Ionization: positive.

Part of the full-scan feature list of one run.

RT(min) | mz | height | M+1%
8.33 | 438.101 | 1.9e5 | -
8.33 | 178.071 | 1.8e5 | -
8.33 | 263.057 | 1.5e5 | -
8.33 | 336.077 | 1.5e5 | -
8.33 | 226.180 | 1.5e5 | -
8.33 | 200.017 | 1.5e5 | -
8.33 | 280.071 | 1.4e5 | -
8.33 | 284.294 | 1.4e5 | -
8.33 | 390.084 | 1.4e5 | -
8.33 | 411.104 | 1.3e5 | -
8.33 | 202.071 | 1.3e5 | -
8.33 | 328.087 | 1.3e5 | -
8.33 | 216.087 | 1.2e5 | -
8.33 | 380.110 | 1.2e5 | -
8.33 | 488.070 | 1.1e5 | -
8.33 | 119.034 | 1.0e5 | -
8.33 | 382.115 | 1.0e5 | -
8.33 | 399.129 | 1.0e5 | -
8.33 | 386.109 | 9.1e4 | -
8.33 | 254.069 | 9.0e4 | -
8.33 | 351.103 | 8.9e4 | -
8.33 | 472.240 | 8.9e4 | -
8.33 | 412.066 | 8.9e4 | -
8.33 | 429.022 | 8.8e4 | -
8.33 | 393.100 | 8.7e4 | -
8.33 | 154.071 | 8.5e4 | -
8.33 | 160.061 | 8.4e4 | -
8.33 | 334.983 | 8.4e4 | -
8.33 | 455.046 | 8.3e4 | -
8.33 | 450.090 | 8.1e4 | -
8.33 | 228.123 | 8.0e4 | -
8.33 | 187.041 | 7.5e4 | -
8.33 | 463.032 | 7.4e4 | -
8.33 | 155.011 | 7.3e4 | -
8.33 | 276.090 | 7.0e4 | -
8.33 | 129.035 | 7.0e4 | -
8.33 | 339.120 | 6.0e4 | -
8.33 | 142.050 | 5.6e4 | -
8.33 | 328.104 | 5.5e4 | -
8.33 | 417.113 | 5.5e4 | -
8.36 | 472.110 | 4.8e5 | 16
8.36 | 442.117 | 3.2e5 | -
8.36 | 349.087 | 2.7e5 | -
8.36 | 337.019 | 2.7e5 | -
8.36 | 279.071 | 2.0e5 | -
8.36 | 239.066 | 1.9e5 | -
8.36 | 266.087 | 1.5e5 | -
8.36 | 305.098 | 1.4e5 | -
8.36 | 326.125 | 1.1e5 | -
8.36 | 319.124 | 1.1e5 | -
8.36 | 471.112 | 1.0e5 | -
8.36 | 244.081 | 9.7e4 | -
8.36 | 259.092 | 9.7e4 | -
8.36 | 356.118 | 9.2e4 | -
8.36 | 471.128 | 8.0e4 | -
8.36 | 200.041 | 6.1e4 | -
8.36 | 215.103 | 5.6e4 | -
8.36 | 514.138 | 5.5e4 | -
8.36 | 481.043 | 5.2e4 | -
8.36 | 479.132 | 4.4e4 | -
8.38 | 201.087 | 2.1e5 | -
8.38 | 153.066 | 1.0e5 | -
8.38 | 414.997 | 4.9e4 | -
8.41 | 318.027 | 1.5e5 | -
8.41 | 666.132 | 9.8e4 | -
8.41 | 229.082 | 9.0e4 | -
8.41 | 364.098 | 7.7e4 | -
8.41 | 212.109 | 6.0e4 | -
8.41 | 463.046 | 6.0e4 | -
8.43 | 235.092 | 2.3e5 | -
8.43 | 447.072 | 2.1e5 | -
8.43 | 102.128 | 1.6e5 | -
8.43 | 190.071 | 1.1e5 | -
8.43 | 446.074 | 1.0e5 | -
8.46 | 160.024 | 4.3e5 | -
8.46 | 277.103 | 3.8e5 | -
8.46 | 278.087 | 3.6e5 | -
8.46 | 194.085 | 2.8e5 | -
8.46 | 332.075 | 2.8e5 | -
8.46 | 166.090 | 2.7e5 | -
8.46 | 325.031 | 2.5e5 | -
8.46 | 366.140 | 1.8e5 | -
8.46 | 230.006 | 1.8e5 | -
8.46 | 213.094 | 1.7e5 | -
8.46 | 225.090 | 1.7e5 | -
8.46 | 376.065 | 1.6e5 | -
8.46 | 308.091 | 1.5e5 | -
8.46 | 220.082 | 1.5e5 | -
8.46 | 233.113 | 1.4e5 | -
8.46 | 291.082 | 1.3e5 | -
8.46 | 183.077 | 1.3e5 | -
8.46 | 298.076 | 1.2e5 | -
8.46 | 217.071 | 1.1e5 | -
8.46 | 223.092 | 8.1e4 | -
8.46 | 324.035 | 7.8e4 | -
8.46 | 309.109 | 7.3e4 | -
8.46 | 194.066 | 7.0e4 | -
8.48 | 178.035 | 4.4e5 | -
8.48 | 130.050 | 3.1e5 | -
8.48 | 322.106 | 2.8e5 | -
8.48 | 212.085 | 2.4e5 | -
8.48 | 297.069 | 2.1e5 | -
8.48 | 354.084 | 2.0e5 | -
8.48 | 346.124 | 2.0e5 | -
8.48 | 295.113 | 1.9e5 | -
8.48 | 291.068 | 1.7e5 | -
8.48 | 301.053 | 1.6e5 | -
8.48 | 164.056 | 1.5e5 | -
8.48 | 410.129 | 1.4e5 | -
8.48 | 79.228 | 1.2e5 | -
8.48 | 128.144 | 1.0e5 | -
8.48 | 163.072 | 9.6e4 | -
8.48 | 263.087 | 8.4e4 | -
8.48 | 358.055 | 8.3e4 | -
8.48 | 174.076 | 7.8e4 | -
8.48 | 447.055 | 7.6e4 | -
8.48 | 288.071 | 6.8e4 | -
8.48 | 161.056 | 6.6e4 | -
8.48 | 211.012 | 5.8e4 | -
8.48 | 406.132 | 5.8e4 | -
8.50 | 320.078 | 4.5e5 | -
8.50 | 202.035 | 4.4e5 | -
8.50 | 231.097 | 3.2e5 | -
8.50 | 248.017 | 2.3e5 | -
8.50 | 319.063 | 2.3e5 | -
8.50 | 401.214 | 2.2e5 | -
8.50 | 265.103 | 2.1e5 | -
8.50 | 276.195 | 1.9e5 | -
8.50 | 276.071 | 1.9e5 | -
8.50 | 552.059 | 1.5e5 | -
8.50 | 341.063 | 1.5e5 | -
8.50 | 320.097 | 1.4e5 | -
8.50 | 336.072 | 1.3e5 | -
8.50 | 420.074 | 1.2e5 | -
8.50 | 342.120 | 1.1e5 | -
8.50 | 359.038 | 1.1e5 | -
8.50 | 322.076 | 1.1e5 | -
8.50 | 258.060 | 9.2e4 | -
8.50 | 231.061 | 8.0e4 | -
8.50 | 339.103 | 7.6e4 | -
8.50 | 353.099 | 7.1e4 | -
8.50 | 217.107 | 5.7e4 | -
8.50 | 230.066 | 5.4e4 | -
8.50 | 276.119 | 5.4e4 | -
8.53 | 128.034 | 4.9e5 | -
8.53 | 290.055 | 4.5e5 | -
8.53 | 140.034 | 4.3e5 | -
8.53 | 293.098 | 4.3e5 | 15
8.53 | 307.082 | 3.7e5 | -
8.53 | 162.040 | 3.6e5 | -
8.53 | 215.066 | 3.3e5 | -
8.53 | 213.048 | 3.2e5 | -
8.53 | 275.135 | 3.1e5 | -
8.53 | 162.076 | 2.7e5 | -
8.53 | 314.084 | 2.6e5 | -
8.53 | 190.082 | 2.3e5 | -
8.53 | 261.060 | 2.3e5 | -
8.53 | 175.024 | 2.3e5 | -
8.53 | 312.037 | 2.2e5 | -
8.53 | 358.034 | 2.2e5 | -
8.53 | 157.013 | 2.0e5 | -
8.53 | 180.050 | 1.9e5 | -
8.53 | 111.008 | 1.9e5 | -
8.53 | 233.027 | 1.8e5 | -
8.53 | 329.006 | 1.8e5 | -
8.53 | 347.059 | 1.7e5 | -
8.53 | 658.066 | 1.7e5 | -
8.53 | 258.044 | 1.6e5 | -
8.53 | 662.060 | 1.6e5 | -
8.53 | 293.084 | 1.6e5 | -
8.53 | 364.068 | 1.5e5 | -
8.53 | 398.092 | 1.3e5 | -
8.53 | 307.066 | 1.3e5 | -
8.53 | 250.051 | 1.2e5 | -
8.53 | 420.318 | 1.2e5 | -
8.53 | 236.077 | 1.2e5 | -
8.53 | 341.012 | 1.2e5 | -
8.53 | 120.061 | 1.1e5 | -
8.53 | 316.064 | 1.1e5 | -
8.53 | 218.066 | 9.5e4 | -
8.53 | 126.019 | 8.3e4 | -
8.53 | 238.092 | 7.1e4 | -
8.55 | 177.044 | 4.7e5 | -
8.55 | 285.046 | 4.4e5 | -
8.55 | 707.075 | 4.0e5 | -
8.55 | 391.053 | 3.9e5 | -
8.55 | 393.050 | 3.8e5 | -
8.55 | 129.018 | 3.6e5 | -
8.55 | 180.087 | 3.6e5 | -
8.55 | 442.059 | 3.4e5 | -
8.55 | 113.035 | 3.3e5 | -
8.55 | 287.043 | 3.1e5 | -
8.55 | 283.049 | 3.0e5 | -
8.55 | 721.054 | 2.9e5 | -
8.55 | 503.050 | 2.7e5 | -
8.55 | 410.109 | 2.6e5 | -
8.55 | 660.062 | 2.6e5 | -
8.55 | 156.049 | 2.4e5 | -
8.55 | 395.047 | 2.1e5 | -
8.55 | 79.229 | 2.0e5 | -
